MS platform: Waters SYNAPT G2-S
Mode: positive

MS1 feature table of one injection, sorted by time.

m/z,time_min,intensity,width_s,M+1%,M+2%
635.506,13.78,3.6e2,8,-,-
506.194,13.78,3.4e2,6,-,-
661.518,13.78,2.8e2,10,-,-
965.781,13.78,2.6e2,4,-,-
746.552,13.78,2.6e2,8,-,-
553.409,13.78,2.4e2,7,-,-
256.126,13.78,2.4e2,16,-,-
284.291,13.81,5.9e2,7,-,-
439.323,13.81,5.7e2,7,-,-
656.557,13.81,5.1e2,12,-,-
250.173,13.81,4.1e2,16,-,-
703.568,13.81,3.5e2,36,-,-
822.678,13.81,3.0e2,22,-,-
97.961,13.81,2.6e2,6,-,-
228.117,13.81,2.6e2,10,-,-
640.551,13.83,5.3e2,8,-,-
656.520,13.83,5.0e2,16,-,-
193.101,13.83,4.1e2,11,-,-
842.681,13.83,4.0e2,13,-,-
284.234,13.83,4.0e2,33,-,-
722.577,13.83,3.9e2,9,-,-
218.149,13.83,3.6e2,27,-,-
752.095,13.83,3.4e2,12,-,-
193.138,13.83,3.2e2,11,-,-
128.110,13.83,3.0e2,12,-,-
137.100,13.83,2.4e2,18,-,-
140.074,13.84,5.9e2,16,-,-
295.086,13.84,5.7e2,45,-,-
120.048,13.84,5.5e2,21,-,-
678.460,13.84,5.3e2,16,-,-
83.052,13.84,4.4e2,26,-,-
113.063,13.84,3.6e2,35,-,-
540.423,13.84,3.2e2,13,-,-
565.366,13.84,2.9e2,11,-,-
824.345,13.84,2.8e2,12,-,-
435.202,13.84,2.7e2,7,-,-
421.238,13.84,2.7e2,8,-,-
136.067,13.84,2.6e2,12,-,-
705.549,13.84,2.6e2,7,-,-
121.056,13.84,2.4e2,6,-,-
169.138,13.86,4.2e2,26,-,-
152.074,13.86,4.2e2,9,-,-
108.047,13.86,3.9e2,11,-,-
135.072,13.86,3.6e2,21,-,-
213.106,13.86,2.6e2,12,-,-
455.343,13.86,2.6e2,10,-,-
440.327,13.86,2.5e2,8,-,-
233.146,13.87,4.4e2,23,-,-
800.598,13.87,4.2e2,4,-,-
679.468,13.87,3.7e2,7,-,-
357.239,13.87,3.6e2,11,-,-
666.647,13.87,3.2e2,5,-,-
677.498,13.87,2.8e2,6,-,-
158.089,13.87,2.8e2,5,-,-
401.368,13.87,2.6e2,4,-,-
236.162,13.88,3.3e2,9,-,-
373.187,13.88,2.8e2,13,-,-
123.067,13.88,2.7e2,4,-,-
231.130,13.89,5.8e2,8,-,-
662.485,13.89,5.3e2,18,-,-
570.429,13.89,5.3e2,11,-,-
152.111,13.89,5.2e2,14,-,-
548.434,13.89,4.9e2,24,-,-
535.265,13.89,3.8e2,6,-,-
721.523,13.89,3.7e2,6,-,-
241.114,13.89,3.6e2,14,-,-
884.694,13.89,3.2e2,4,-,-
730.574,13.89,3.1e2,6,-,-
738.590,13.89,3.0e2,7,-,-
271.091,13.90,5.0e2,25,-,-
751.500,13.90,5.0e2,17,-,-
215.099,13.90,4.8e2,40,-,-
885.753,13.90,4.1e2,7,-,-
731.560,13.90,3.8e2,2,-,-
215.121,13.90,3.6e2,24,-,-
777.257,13.90,3.4e2,5,68,-
415.274,13.90,2.6e2,5,-,-
693.547,13.90,2.5e2,2,-,-
733.554,13.91,5.2e2,5,47,-
735.539,13.91,4.1e2,5,-,-
698.605,13.91,3.9e2,6,-,-
183.106,13.91,3.7e2,25,-,-
385.350,13.91,3.7e2,6,-,-
706.534,13.91,3.3e2,4,-,-
781.121,13.91,2.3e2,6,-,-
217.114,13.92,5.4e2,6,-,-
677.491,13.92,4.8e2,25,-,-
350.253,13.92,4.5e2,19,-,-
657.530,13.92,3.9e2,19,-,-
751.593,13.92,3.6e2,11,60,-
539.924,13.92,3.1e2,4,-,-
365.204,13.92,3.1e2,4,-,-
270.143,13.92,3.0e2,6,-,-
522.606,13.92,3.0e2,26,-,-
397.295,13.92,2.8e2,6,-,-
71.077,13.92,2.6e2,5,-,-
658.492,13.92,3.6e2,13,-,-
790.614,13.92,3.3e2,6,-,-
488.365,13.92,3.2e2,28,-,-
593.527,13.92,3.0e2,23,-,-
